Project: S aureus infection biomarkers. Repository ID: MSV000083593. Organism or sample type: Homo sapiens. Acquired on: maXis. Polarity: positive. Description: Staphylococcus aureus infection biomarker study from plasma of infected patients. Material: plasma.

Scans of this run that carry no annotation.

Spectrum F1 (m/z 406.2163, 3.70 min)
+++ (40-100%): 399.174, 251.077, 217.052, 196.089, 161.006, 123.045, 97.991

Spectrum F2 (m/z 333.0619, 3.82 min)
+++ (40-100%): 241.096
++ (10-40%): 333.064, 284.110, 283.107, 255.113, 240.088, 229.095, 227.118, 226.075, 213.101, 212.098, 198.077
+ (0-10%): 242.097, 231.052, 227.075, 225.065, 213.063, 211.086

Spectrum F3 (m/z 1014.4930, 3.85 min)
+++ (40-100%): 1014.498, 263.138
++ (10-40%): 817.882, 817.389, 816.876, 732.347, 579.270, 565.285, 551.286, 480.204, 409.203, 400.200, 396.230, 395.227, 367.236, 310.139, 171.075, 86.096

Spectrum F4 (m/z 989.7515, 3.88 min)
+++ (40-100%): 263.139
++ (10-40%): 989.742, 792.346, 527.735, 464.217, 382.179, 311.133, 310.142, 283.137, 264.145, 110.072
+ (0-10%): 577.296, 528.242, 400.199, 383.173, 354.177, 350.147, 284.143

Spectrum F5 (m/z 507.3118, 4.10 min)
+++ (40-100%): 507.314
+ (0-10%): 505.297, 293.075, 271.104, 269.128, 223.140, 215.023, 199.022, 120.081

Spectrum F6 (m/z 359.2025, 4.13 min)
+++ (40-100%): 359.205, 299.183
++ (10-40%): 163.115
+ (0-10%): 300.186, 257.137, 243.174, 241.132, 188.152, 168.089, 157.063

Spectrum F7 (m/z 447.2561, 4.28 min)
+++ (40-100%): 447.257
++ (10-40%): 387.232
+ (0-10%): 388.238, 357.299, 123.120

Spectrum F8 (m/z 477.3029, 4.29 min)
+++ (40-100%): 477.305
+ (0-10%): 475.278, 197.097, 173.135, 104.104

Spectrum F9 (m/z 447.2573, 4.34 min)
+++ (40-100%): 447.255
++ (10-40%): 388.238, 387.236
+ (0-10%): 337.250, 329.195, 255.210, 251.008, 194.114, 177.004, 172.937, 159.119, 141.049, 114.036

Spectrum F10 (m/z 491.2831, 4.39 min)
+++ (40-100%): 491.281
++ (10-40%): 431.264
+ (0-10%): 432.259, 390.216, 299.237, 259.107, 255.209, 255.089, 175.107

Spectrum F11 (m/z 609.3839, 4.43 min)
+++ (40-100%): 609.381
++ (10-40%): 180.100
+ (0-10%): 414.304, 359.188, 358.190, 339.264, 321.249, 303.179, 259.066, 208.973, 201.038, 184.074, 160.043, 159.092, 143.081

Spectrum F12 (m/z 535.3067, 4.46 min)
+++ (40-100%): 535.310
++ (10-40%): 475.281
+ (0-10%): 482.272, 476.303, 462.272, 429.031, 361.420, 313.680, 267.072, 246.983, 246.107, 213.967, 201.159, 190.956, 172.934, 147.997, 142.934

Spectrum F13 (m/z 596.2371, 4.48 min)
+++ (40-100%): 333.086, 259.073, 215.103, 106.064
++ (10-40%): 382.135, 320.161, 306.145, 223.108, 217.062, 206.079, 201.066, 189.123, 178.084, 173.068, 172.095, 160.044, 159.073, 158.080

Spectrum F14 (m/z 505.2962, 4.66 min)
+++ (40-100%): 505.298
++ (10-40%): 445.276
+ (0-10%): 447.276, 446.280, 367.131

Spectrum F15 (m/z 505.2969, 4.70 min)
+++ (40-100%): 505.298
++ (10-40%): 445.272
+ (0-10%): 447.260, 387.245, 292.161, 219.019

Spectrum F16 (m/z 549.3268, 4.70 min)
+++ (40-100%): 549.324
++ (10-40%): 489.305
+ (0-10%): 491.310, 431.269, 333.093, 228.120, 160.040, 157.102, 143.082, 143.068, 114.035, 113.021

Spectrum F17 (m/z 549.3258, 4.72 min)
+++ (40-100%): 549.328
++ (10-40%): 489.301
+ (0-10%): 494.006, 490.291, 431.257, 345.145, 230.943, 230.893, 206.945, 173.073, 160.042, 143.083

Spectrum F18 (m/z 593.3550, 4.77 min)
+++ (40-100%): 593.348, 416.333
++ (10-40%): 533.328, 417.344, 141.021
+ (0-10%): 534.324, 504.270, 499.249, 418.339, 339.255, 339.239, 280.969, 276.989, 161.133

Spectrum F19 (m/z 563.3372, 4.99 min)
+++ (40-100%): 563.337
++ (10-40%): 503.317
+ (0-10%): 511.191, 468.223, 350.307

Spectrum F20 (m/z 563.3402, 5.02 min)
+++ (40-100%): 563.341
++ (10-40%): 503.321
+ (0-10%): 504.320, 503.275, 387.250, 341.108, 84.083

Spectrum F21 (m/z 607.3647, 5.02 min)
+++ (40-100%): 607.366
++ (10-40%): 547.344
+ (0-10%): 605.346, 481.252, 480.244, 460.082, 412.279, 319.245, 299.129, 199.152, 121.102

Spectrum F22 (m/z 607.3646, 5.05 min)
+++ (40-100%): 607.368
++ (10-40%): 167.087
+ (0-10%): 548.345, 547.341, 185.123, 184.070

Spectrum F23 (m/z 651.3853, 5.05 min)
+++ (40-100%): 651.388
++ (10-40%): 236.130, 167.088
+ (0-10%): 475.336, 427.040, 409.148, 301.124, 234.113, 199.121, 192.100

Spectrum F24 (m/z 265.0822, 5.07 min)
+++ (40-100%): 167.085
++ (10-40%): 168.088, 166.081, 165.069, 152.062
+ (0-10%): 169.074, 153.065, 132.069

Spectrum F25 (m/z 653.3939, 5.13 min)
+++ (40-100%): 236.127
++ (10-40%): 651.388, 361.216, 237.132
+ (0-10%): 591.381, 479.008, 446.978, 392.207, 218.118, 176.107, 168.105, 135.027, 115.090

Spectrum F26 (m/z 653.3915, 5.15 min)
+++ (40-100%): 236.129
++ (10-40%): 361.211, 237.131
+ (0-10%): 651.385, 622.026, 475.339, 362.229, 293.196, 218.113, 194.116, 184.072, 176.107, 168.100, 147.043, 141.061, 134.094, 126.092, 105.076

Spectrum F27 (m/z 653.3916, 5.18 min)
+++ (40-100%): 236.128
++ (10-40%): 651.416, 237.128, 126.090
+ (0-10%): 651.323, 622.039, 361.220, 319.208, 234.117, 218.120, 195.119, 194.116, 187.068, 154.944, 134.102, 129.102, 86.098

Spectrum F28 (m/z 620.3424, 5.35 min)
+++ (40-100%): 540.005
++ (10-40%): 558.015, 477.989, 475.995, 455.987, 415.974, 413.979, 393.970
+ (0-10%): 559.013, 541.009, 457.984, 411.977, 395.967, 373.966, 351.958, 331.953, 290.927, 289.945

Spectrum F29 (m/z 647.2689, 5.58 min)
+++ (40-100%): 299.140
++ (10-40%): 647.267, 443.189, 327.133, 300.143, 299.100
+ (0-10%): 515.228, 442.168, 441.160, 397.168, 351.140, 331.130, 315.115, 301.117, 285.118, 255.113, 205.096, 136.074

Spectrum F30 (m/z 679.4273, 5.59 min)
+++ (40-100%): 679.423
++ (10-40%): 235.111, 207.110, 129.103, 120.082
+ (0-10%): 622.036, 620.414, 297.096, 290.212, 244.134, 244.096, 240.135, 204.096, 187.111, 162.088, 159.092, 132.079, 110.069
